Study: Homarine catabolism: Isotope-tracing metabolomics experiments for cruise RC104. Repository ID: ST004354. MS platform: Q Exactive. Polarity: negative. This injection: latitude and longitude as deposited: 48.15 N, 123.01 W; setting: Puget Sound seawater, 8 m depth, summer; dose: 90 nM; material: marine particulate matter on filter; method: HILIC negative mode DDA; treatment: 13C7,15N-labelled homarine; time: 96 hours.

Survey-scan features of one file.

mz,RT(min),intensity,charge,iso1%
61.0361,16.04,3.3e4,-,-
212.2366,16.04,3.2e4,-,-
121.0282,16.04,2.7e4,-,-
115.0388,16.04,2.5e4,-,-
292.9134,16.04,2.1e4,-,-
99.9244,16.06,3.8e4,-,-
117.9274,16.06,2.2e4,-,-
61.1149,16.08,7.1e4,-,-
172.9759,16.08,3.9e4,-,-
116.0340,16.08,1.7e4,-,-
234.9226,16.10,2.7e4,-,-
157.0106,16.10,1.5e4,-,-
96.9100,16.13,1.9e4,-,-
61.0143,16.13,1.7e4,-,-
211.0665,16.13,1.5e4,-,-
308.8911,16.13,1.5e4,-,-
211.2794,16.15,3.7e4,-,-
193.0724,16.17,1.4e4,-,-
122.0347,16.19,1.0e5,-,-
131.0351,16.19,8.9e4,-,-
189.0773,16.19,3.2e4,-,-
135.0552,16.19,3.0e4,-,-
235.1209,16.19,1.9e4,-,-
228.0883,16.19,1.7e4,-,-
204.0883,16.19,1.5e4,-,-
84.0271,16.19,1.5e4,-,-
93.0081,16.21,5.9e4,-,-
78.9577,16.21,2.7e4,-,-
164.0455,16.21,2.0e4,-,-
151.0614,16.21,1.6e4,-,-
191.0566,16.21,1.6e4,-,-
104.0241,16.21,1.5e4,-,-
191.0931,16.21,1.4e4,-,-
150.9583,16.23,3.4e4,-,-
107.0367,16.23,1.5e4,-,-
212.1324,16.25,3.4e4,-,-
121.0282,16.25,3.3e4,-,-
237.1239,16.25,1.5e4,-,-
108.0190,16.27,5.2e4,-,-
132.8666,16.27,2.0e4,-,-
